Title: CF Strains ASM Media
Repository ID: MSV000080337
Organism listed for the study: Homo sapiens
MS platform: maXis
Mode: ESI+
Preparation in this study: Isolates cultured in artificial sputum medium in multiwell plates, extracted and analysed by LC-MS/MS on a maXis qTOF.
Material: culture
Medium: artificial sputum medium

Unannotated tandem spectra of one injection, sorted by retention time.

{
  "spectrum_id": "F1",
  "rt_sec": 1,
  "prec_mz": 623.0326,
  "peakList": [[540.008, 100], [623.031, 81], [558.017, 36], [393.974, 33], [477.987, 31], [475.996, 21], [455.990, 16], [415.973, 15], [541.011, 12], [331.953, 11], [392.035, 11], [559.025, 9], [457.990, 8], [353.956, 8]]
}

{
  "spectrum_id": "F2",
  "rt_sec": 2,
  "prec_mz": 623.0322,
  "peakList": [[623.033, 100], [540.008, 92], [477.989, 52], [558.017, 24], [415.974, 22], [475.989, 19], [413.976, 16], [393.973, 16], [331.952, 15], [455.989, 14], [333.950, 14], [351.964, 12], [125.992, 11], [478.987, 10]]
}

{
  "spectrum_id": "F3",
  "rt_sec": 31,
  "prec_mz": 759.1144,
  "peakList": [[622.029, 100], [121.067, 34], [138.092, 17], [623.029, 17], [139.095, 10], [122.069, 8], [136.938, 7], [537.751, 7], [226.962, 7], [624.036, 5]]
}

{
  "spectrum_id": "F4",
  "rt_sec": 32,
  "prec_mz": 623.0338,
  "peakList": [[540.008, 100], [623.033, 73], [477.993, 31], [558.023, 21], [455.988, 19], [413.983, 15], [393.974, 10], [476.001, 10], [186.964, 9], [290.931, 8], [391.971, 8], [476.995, 8], [353.958, 8], [269.938, 8]]
}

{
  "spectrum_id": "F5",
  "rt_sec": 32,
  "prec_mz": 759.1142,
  "peakList": [[622.031, 100], [121.066, 50], [138.091, 20], [623.032, 18], [187.064, 7], [103.054, 6], [274.902, 6], [122.065, 6], [112.910, 5], [205.097, 5], [558.020, 4], [624.036, 4]]
}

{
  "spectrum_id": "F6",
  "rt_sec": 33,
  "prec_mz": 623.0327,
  "peakList": [[623.032, 100], [540.007, 77], [415.974, 28], [393.974, 25], [455.989, 21], [475.996, 20], [477.993, 19], [289.945, 16], [558.015, 16], [541.014, 15], [351.957, 14], [290.927, 11], [413.976, 9], [208.964, 9]]
}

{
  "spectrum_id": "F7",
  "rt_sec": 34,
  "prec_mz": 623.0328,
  "peakList": [[623.033, 100], [540.006, 68], [477.986, 46], [393.976, 23], [558.016, 20], [415.974, 19], [331.951, 17], [455.989, 14], [351.958, 12], [373.963, 11], [541.008, 11], [204.975, 10], [413.982, 9], [125.991, 9]]
}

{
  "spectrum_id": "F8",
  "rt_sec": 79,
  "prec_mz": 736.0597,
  "peakList": [[644.013, 100], [115.039, 26], [645.022, 18], [645.009, 16], [395.118, 14], [568.079, 14], [334.993, 13], [606.624, 12], [259.111, 12], [556.845, 10], [214.026, 10], [553.805, 9], [569.952, 9], [655.140, 9]]
}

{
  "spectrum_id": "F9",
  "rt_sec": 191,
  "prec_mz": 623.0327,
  "peakList": [[540.008, 100], [623.032, 96], [477.990, 36], [393.975, 29], [558.016, 27], [475.995, 24], [455.991, 19], [413.979, 16], [186.964, 14], [415.975, 14], [541.009, 13], [559.022, 11], [349.961, 11], [168.007, 11]]
}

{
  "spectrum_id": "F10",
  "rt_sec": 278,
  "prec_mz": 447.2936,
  "peakList": [[447.292, 100], [102.093, 16], [209.120, 15], [139.112, 15], [254.975, 15], [232.094, 15], [256.864, 14], [258.885, 14], [238.949, 13], [189.044, 13], [247.030, 13], [430.221, 13], [267.121, 12], [145.074, 12]]
}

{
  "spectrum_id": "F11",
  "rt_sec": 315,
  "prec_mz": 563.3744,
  "peakList": [[563.376, 100], [91.057, 18], [177.133, 17], [140.066, 16], [284.121, 15], [188.061, 14], [360.882, 13], [379.018, 12], [457.023, 12], [463.051, 12], [400.988, 12], [542.307, 12], [180.990, 11], [225.002, 11]]
}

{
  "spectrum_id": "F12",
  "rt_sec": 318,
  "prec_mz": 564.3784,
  "peakList": [[384.752, 100], [251.931, 94], [564.380, 90], [293.053, 85], [286.953, 82], [239.130, 81], [346.845, 79], [84.084, 78], [365.108, 78], [190.959, 75], [381.107, 69], [396.776, 69], [357.074, 68], [263.175, 61]]
}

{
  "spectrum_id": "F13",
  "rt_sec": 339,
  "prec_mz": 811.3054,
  "peakList": [[425.137, 100], [184.073, 20], [409.158, 18], [426.137, 16], [199.185, 15], [206.978, 14], [156.911, 13], [167.117, 13], [644.001, 12], [734.998, 12], [169.024, 12], [421.252, 12], [425.218, 12], [437.193, 11]]
}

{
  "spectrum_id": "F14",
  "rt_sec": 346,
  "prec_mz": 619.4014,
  "peakList": [[540.011, 100], [477.991, 69], [413.972, 40], [475.989, 35], [393.969, 29], [619.396, 27], [415.976, 24], [351.958, 22], [558.021, 22], [395.969, 20], [541.009, 19], [559.021, 18], [405.091, 17], [331.947, 17]]
}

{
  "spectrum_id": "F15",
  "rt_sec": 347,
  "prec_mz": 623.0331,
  "peakList": [[623.033, 100], [540.009, 72], [477.991, 30], [331.959, 20], [475.995, 19], [558.024, 18], [455.980, 15], [559.025, 14], [541.013, 12], [351.966, 11], [352.947, 11], [282.282, 11], [478.996, 10], [329.948, 9]]
}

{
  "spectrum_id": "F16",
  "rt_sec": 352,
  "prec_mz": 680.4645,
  "peakList": [[680.461, 100], [164.937, 33], [413.265, 33], [427.217, 32], [428.027, 32], [622.086, 32], [246.081, 30], [409.158, 29], [175.908, 29], [297.168, 29], [291.911, 27], [678.445, 27], [169.024, 27], [540.610, 27]]
}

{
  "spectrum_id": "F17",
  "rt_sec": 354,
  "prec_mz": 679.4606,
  "peakList": [[679.462, 100], [622.026, 14], [155.010, 13], [230.996, 12], [123.121, 11], [604.942, 11], [371.218, 11], [167.027, 10], [274.037, 10], [667.584, 10], [234.179, 10], [585.269, 10], [142.965, 9], [233.732, 9]]
}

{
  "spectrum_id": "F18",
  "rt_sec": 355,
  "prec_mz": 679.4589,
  "peakList": [[679.460, 100], [167.022, 15], [251.183, 15], [196.050, 13], [233.149, 13], [113.880, 13], [196.863, 13], [357.021, 12], [110.071, 12], [362.374, 12], [525.701, 11], [551.058, 11], [129.103, 10], [539.999, 10]]
}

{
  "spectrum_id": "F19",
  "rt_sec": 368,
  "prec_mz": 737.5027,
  "peakList": [[737.503, 100], [437.196, 47], [118.091, 17], [325.320, 16], [129.058, 16], [184.071, 15], [305.019, 15], [151.007, 14], [160.147, 14], [696.048, 14], [438.201, 14], [135.035, 13], [461.266, 13], [695.482, 13]]
}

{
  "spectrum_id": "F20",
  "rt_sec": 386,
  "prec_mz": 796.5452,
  "peakList": [[796.548, 100], [104.110, 28], [355.225, 25], [562.042, 24], [677.006, 23], [176.140, 23], [244.117, 23], [707.004, 21], [451.177, 20], [371.157, 20], [627.014, 19], [149.035, 18], [233.177, 18], [598.695, 18]]
}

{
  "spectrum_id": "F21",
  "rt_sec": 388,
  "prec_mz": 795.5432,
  "peakList": [[795.544, 100], [251.190, 10], [444.325, 8], [393.185, 7], [115.076, 7], [134.087, 7], [277.066, 7], [577.032, 7], [667.045, 7], [760.293, 7], [551.493, 7], [398.381, 7], [115.035, 6], [268.165, 6]]
}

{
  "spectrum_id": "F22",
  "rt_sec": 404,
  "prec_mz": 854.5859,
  "peakList": [[854.589, 100], [117.090, 28], [272.135, 27], [594.152, 24], [230.118, 24], [630.054, 24], [176.137, 22], [599.513, 21], [830.145, 21], [851.541, 21], [751.059, 21], [184.176, 21], [202.125, 19], [692.858, 19]]
}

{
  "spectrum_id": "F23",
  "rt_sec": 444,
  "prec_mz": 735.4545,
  "peakList": [[184.075, 100], [644.008, 33], [185.086, 17], [255.213, 15], [273.195, 15], [735.453, 15], [400.244, 14], [546.347, 14], [210.162, 14], [550.462, 13], [368.333, 13], [175.033, 13], [177.117, 12], [440.258, 12]]
}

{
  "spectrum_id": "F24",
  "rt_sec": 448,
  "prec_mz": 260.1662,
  "peakList": [[175.064, 100], [260.168, 72], [188.073, 40], [146.061, 34], [147.072, 27], [189.087, 22], [176.069, 15], [77.033, 14], [131.005, 14], [130.062, 14], [148.073, 13], [200.105, 13], [118.076, 12], [175.028, 12]]
}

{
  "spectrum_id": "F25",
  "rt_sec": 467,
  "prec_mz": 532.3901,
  "peakList": [[532.391, 100], [473.292, 28], [443.249, 28], [286.136, 25], [97.105, 25], [433.970, 23], [330.299, 22], [346.949, 22], [241.018, 20], [275.160, 20], [403.137, 20], [473.660, 20], [362.795, 19], [344.229, 18]]
}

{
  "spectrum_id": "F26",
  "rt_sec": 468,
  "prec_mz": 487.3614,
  "peakList": [[487.359, 100], [315.187, 11], [109.101, 11], [124.120, 10], [231.063, 10], [237.143, 9], [218.920, 9], [155.072, 8], [321.232, 8], [240.904, 8], [298.984, 8], [337.192, 8], [255.125, 7], [248.949, 6]]
}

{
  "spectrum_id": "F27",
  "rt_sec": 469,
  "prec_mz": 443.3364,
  "peakList": [[443.336, 100], [283.260, 16], [340.315, 15], [147.119, 11], [201.044, 9], [222.185, 9], [371.192, 8], [202.122, 8], [282.282, 8], [169.197, 8], [285.266, 8], [349.181, 8], [250.067, 7], [406.761, 7]]
}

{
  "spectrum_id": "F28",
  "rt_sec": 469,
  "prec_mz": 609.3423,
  "peakList": [[609.343, 100], [467.373, 9], [86.063, 9], [590.456, 8], [372.161, 7], [187.144, 6], [313.063, 6], [373.209, 6], [174.132, 6], [607.355, 6], [103.040, 6], [147.006, 6], [337.166, 6], [553.442, 6]]
}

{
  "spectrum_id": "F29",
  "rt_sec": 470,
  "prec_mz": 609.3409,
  "peakList": [[609.338, 100], [283.268, 19], [184.075, 12], [186.082, 12], [247.049, 11], [319.223, 11], [194.087, 11], [97.101, 10], [426.983, 10], [575.181, 10], [95.090, 10], [104.112, 10], [362.084, 10], [306.941, 9]]
}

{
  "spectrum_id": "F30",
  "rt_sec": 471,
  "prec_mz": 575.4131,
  "peakList": [[575.412, 100], [264.286, 17], [559.222, 16], [145.077, 16], [213.152, 15], [123.121, 14], [479.227, 13], [241.142, 13], [338.858, 13], [186.074, 12], [242.291, 12], [394.858, 12], [543.294, 12], [179.155, 12]]
}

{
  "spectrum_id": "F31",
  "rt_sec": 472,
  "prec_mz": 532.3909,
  "peakList": [[532.393, 100], [303.247, 64], [470.490, 64], [277.218, 63], [196.992, 59], [184.073, 57], [80.952, 53], [249.128, 51], [384.355, 51], [242.288, 50], [464.370, 49], [214.836, 48], [129.105, 47], [220.154, 46]]
}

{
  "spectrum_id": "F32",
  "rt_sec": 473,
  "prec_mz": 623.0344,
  "peakList": [[623.032, 100], [540.007, 88], [477.989, 43], [558.022, 41], [455.989, 35], [475.998, 34], [393.976, 29], [331.956, 23], [415.977, 22], [291.942, 21], [287.948, 17], [559.017, 16], [478.981, 16], [540.185, 16]]
}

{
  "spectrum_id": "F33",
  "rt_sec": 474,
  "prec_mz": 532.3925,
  "peakList": [[532.393, 100], [299.183, 35], [164.035, 31], [475.215, 31], [368.978, 29], [492.984, 28], [216.093, 27], [314.972, 27], [454.189, 27], [311.261, 27], [441.114, 27], [177.109, 26], [124.111, 26], [277.026, 26]]
}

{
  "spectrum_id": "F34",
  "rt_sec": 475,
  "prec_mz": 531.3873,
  "peakList": [[531.388, 100], [462.034, 17], [164.009, 14], [211.089, 13], [356.286, 13], [339.257, 12], [368.844, 12], [459.308, 12], [247.052, 12], [343.227, 11], [147.044, 11], [370.338, 11], [477.293, 11], [217.129, 10]]
}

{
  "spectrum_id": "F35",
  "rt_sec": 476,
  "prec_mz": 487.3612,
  "peakList": [[487.360, 100], [126.038, 11], [209.134, 9], [199.104, 8], [413.184, 7], [230.199, 7], [315.191, 7], [283.264, 7], [296.815, 7], [330.010, 7], [255.252, 6], [184.951, 6], [371.150, 6], [239.235, 6]]
}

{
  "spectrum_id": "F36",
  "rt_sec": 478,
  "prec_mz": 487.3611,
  "peakList": [[487.359, 100], [193.990, 10], [405.207, 10], [133.100, 8], [116.981, 8], [198.863, 8], [400.336, 8], [195.072, 8], [196.869, 7], [363.170, 7], [309.349, 7], [174.012, 6], [437.343, 6], [468.246, 6]]
}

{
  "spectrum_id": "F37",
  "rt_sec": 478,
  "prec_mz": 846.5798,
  "peakList": [[184.076, 100], [808.004, 24], [661.618, 14], [687.657, 13], [690.563, 13], [120.967, 12], [125.007, 12], [117.093, 11], [477.227, 11], [524.300, 10], [535.257, 10], [157.128, 10], [663.647, 10], [87.047, 10]]
}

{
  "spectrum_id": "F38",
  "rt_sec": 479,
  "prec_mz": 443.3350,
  "peakList": [[443.337, 100], [283.278, 21], [373.036, 14], [184.072, 13], [324.222, 12], [241.108, 11], [167.065, 11], [168.033, 11], [296.237, 10], [340.041, 10], [210.127, 10], [131.000, 10], [277.132, 10], [436.022, 10]]
}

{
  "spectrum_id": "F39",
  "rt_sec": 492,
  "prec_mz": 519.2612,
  "peakList": [[519.261, 100], [364.176, 14], [111.041, 13], [251.049, 12], [133.063, 10], [189.170, 10], [307.109, 9], [517.327, 9], [264.264, 9], [308.137, 9], [124.111, 9], [341.340, 9], [502.706, 8], [504.241, 8]]
}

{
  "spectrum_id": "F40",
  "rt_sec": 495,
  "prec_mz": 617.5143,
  "peakList": [[477.979, 100], [540.007, 96], [519.257, 90], [558.001, 87], [475.996, 75], [376.754, 69], [343.083, 67], [169.055, 66], [233.158, 59], [413.973, 58], [227.127, 57], [236.240, 56], [243.081, 55], [460.122, 55]]
}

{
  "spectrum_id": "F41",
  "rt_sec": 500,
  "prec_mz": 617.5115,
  "peakList": [[540.001, 100], [475.992, 69], [617.504, 52], [86.098, 49], [411.990, 49], [225.925, 47], [455.994, 47], [214.178, 44], [413.985, 44], [204.970, 43], [477.998, 43], [613.416, 43], [393.971, 42], [351.969, 42]]
}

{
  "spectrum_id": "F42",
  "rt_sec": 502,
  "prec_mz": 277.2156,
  "peakList": [[175.066, 100], [188.070, 27], [174.062, 18], [215.089, 17], [147.073, 16], [118.065, 16], [146.066, 15], [123.086, 14], [178.052, 13], [202.083, 13], [258.146, 13], [148.070, 13], [176.066, 12], [201.081, 12]]
}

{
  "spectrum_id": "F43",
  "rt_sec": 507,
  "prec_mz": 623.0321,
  "peakList": [[540.008, 100], [623.037, 97], [184.076, 90], [558.013, 81], [477.990, 47], [541.005, 34], [475.990, 29], [315.173, 24], [415.986, 21], [352.950, 21], [264.269, 20], [393.972, 20], [455.990, 20], [351.964, 19]]
}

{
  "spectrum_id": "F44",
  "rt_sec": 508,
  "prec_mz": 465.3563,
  "peakList": [[465.357, 100], [328.330, 15], [311.293, 13], [368.353, 11], [109.068, 10], [102.093, 7], [184.953, 7], [427.287, 7], [462.329, 6], [353.232, 6], [377.368, 6], [111.121, 6], [105.072, 6], [463.351, 6]]
}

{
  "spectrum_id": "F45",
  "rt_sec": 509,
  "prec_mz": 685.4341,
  "peakList": [[685.437, 100], [353.268, 59], [608.400, 14], [354.272, 14], [97.097, 9], [183.015, 9], [242.282, 8], [351.246, 8], [495.242, 7], [496.260, 7], [571.374, 7], [392.665, 7], [184.081, 7], [571.740, 7]]
}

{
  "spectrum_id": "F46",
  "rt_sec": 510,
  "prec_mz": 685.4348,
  "peakList": [[685.437, 100], [353.270, 59], [354.269, 30], [242.294, 19], [352.879, 15], [660.991, 13], [264.272, 13], [384.191, 13], [181.164, 13], [269.042, 12], [496.269, 12], [390.238, 12], [109.103, 12], [313.186, 11]]
}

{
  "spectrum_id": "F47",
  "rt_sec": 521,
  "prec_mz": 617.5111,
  "peakList": [[615.579, 100], [415.978, 93], [540.011, 87], [558.004, 86], [108.093, 75], [477.991, 72], [87.047, 68], [617.510, 65], [220.062, 59], [117.095, 52], [175.128, 52], [295.232, 49], [332.318, 49], [584.428, 49]]
}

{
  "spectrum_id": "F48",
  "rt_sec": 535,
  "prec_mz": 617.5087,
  "peakList": [[540.010, 100], [558.022, 65], [615.581, 53], [477.987, 49], [617.516, 47], [594.500, 41], [217.882, 41], [535.353, 39], [245.941, 35], [518.317, 35], [517.458, 34], [574.356, 34], [215.133, 33], [469.232, 33]]
}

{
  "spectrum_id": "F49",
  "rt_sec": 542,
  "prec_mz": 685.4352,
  "peakList": [[685.438, 100], [184.074, 23], [374.308, 11], [553.324, 11], [251.181, 11], [591.541, 11], [552.322, 10], [380.293, 10], [204.097, 10], [120.971, 10], [145.103, 10], [341.299, 9], [243.208, 8], [242.288, 8]]
}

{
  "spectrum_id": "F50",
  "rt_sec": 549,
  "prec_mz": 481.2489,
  "peakList": [[481.248, 100], [275.089, 26], [281.197, 15], [425.182, 15], [347.134, 14], [395.348, 13], [95.084, 12], [275.121, 12], [101.074, 12], [264.270, 11], [149.139, 11], [235.130, 11], [137.889, 10], [382.304, 10]]
}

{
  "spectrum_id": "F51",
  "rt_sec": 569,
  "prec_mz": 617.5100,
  "peakList": [[540.010, 100], [615.582, 98], [117.097, 62], [617.512, 58], [373.389, 57], [333.097, 55], [558.010, 53], [248.924, 49], [351.007, 49], [415.997, 48], [455.995, 48], [449.823, 47], [353.948, 46], [191.952, 45]]
}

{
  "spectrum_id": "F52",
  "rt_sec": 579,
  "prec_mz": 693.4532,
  "peakList": [[693.453, 100], [505.353, 28], [691.443, 25], [125.096, 19], [691.508, 18], [184.076, 17], [353.223, 15], [87.043, 14], [437.224, 12], [577.554, 12], [690.265, 12], [283.274, 12], [171.105, 11], [257.148, 11]]
}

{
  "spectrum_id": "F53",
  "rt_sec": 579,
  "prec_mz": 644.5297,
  "peakList": [[644.532, 100], [265.276, 44], [264.273, 42], [337.272, 21], [205.120, 21], [141.169, 20], [145.103, 19], [629.570, 19], [515.447, 18], [421.950, 18], [103.078, 18], [109.103, 18], [226.146, 18], [528.536, 17]]
}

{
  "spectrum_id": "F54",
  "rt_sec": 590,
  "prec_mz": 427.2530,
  "peakList": [[179.003, 100], [229.002, 88], [194.998, 79], [164.986, 70], [197.012, 67], [213.009, 57], [210.991, 51], [427.250, 48], [247.065, 45], [214.988, 40], [265.076, 39], [180.985, 37], [232.998, 31], [196.976, 29]]
}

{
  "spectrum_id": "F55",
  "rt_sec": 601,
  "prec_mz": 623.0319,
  "peakList": [[623.031, 100], [264.270, 98], [540.005, 84], [558.020, 59], [282.280, 34], [477.990, 30], [393.971, 24], [265.278, 22], [415.976, 20], [310.021, 19], [455.988, 19], [252.269, 18], [331.957, 18], [395.961, 17]]
}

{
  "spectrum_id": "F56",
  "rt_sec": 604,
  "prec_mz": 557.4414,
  "peakList": [[557.438, 100], [431.249, 16], [87.045, 13], [109.099, 13], [523.462, 12], [203.133, 12], [531.612, 12], [366.374, 11], [216.813, 11], [553.579, 11], [100.079, 11], [95.084, 11], [281.301, 11], [399.326, 10]]
}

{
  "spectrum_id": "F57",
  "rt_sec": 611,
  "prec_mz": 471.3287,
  "peakList": [[471.335, 100], [469.339, 20], [133.104, 14], [297.277, 14], [108.086, 14], [347.322, 13], [184.076, 12], [265.088, 11], [384.724, 11], [311.233, 10], [320.250, 10], [178.998, 10], [184.116, 10], [288.193, 10]]
}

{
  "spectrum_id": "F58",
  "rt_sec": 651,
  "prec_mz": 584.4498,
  "peakList": [[311.296, 100], [384.352, 57], [282.285, 56], [242.140, 51], [281.298, 46], [313.283, 40], [215.141, 36], [275.173, 35], [404.774, 35], [145.107, 34], [90.981, 34], [302.281, 33], [124.115, 32], [242.898, 32]]
}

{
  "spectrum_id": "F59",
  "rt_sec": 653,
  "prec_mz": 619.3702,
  "peakList": [[540.008, 100], [477.991, 87], [619.365, 81], [558.018, 47], [616.567, 40], [494.019, 37], [196.891, 34], [315.840, 31], [180.186, 29], [114.018, 28], [351.962, 28], [415.978, 28], [393.788, 27], [393.975, 27]]
}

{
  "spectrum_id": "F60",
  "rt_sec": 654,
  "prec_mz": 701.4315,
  "peakList": [[184.075, 100], [701.431, 73], [264.270, 30], [265.272, 11], [267.287, 10], [185.077, 10], [682.560, 8], [520.511, 7], [504.510, 7], [282.279, 7], [699.266, 6], [603.531, 6], [179.205, 6], [253.284, 6]]
}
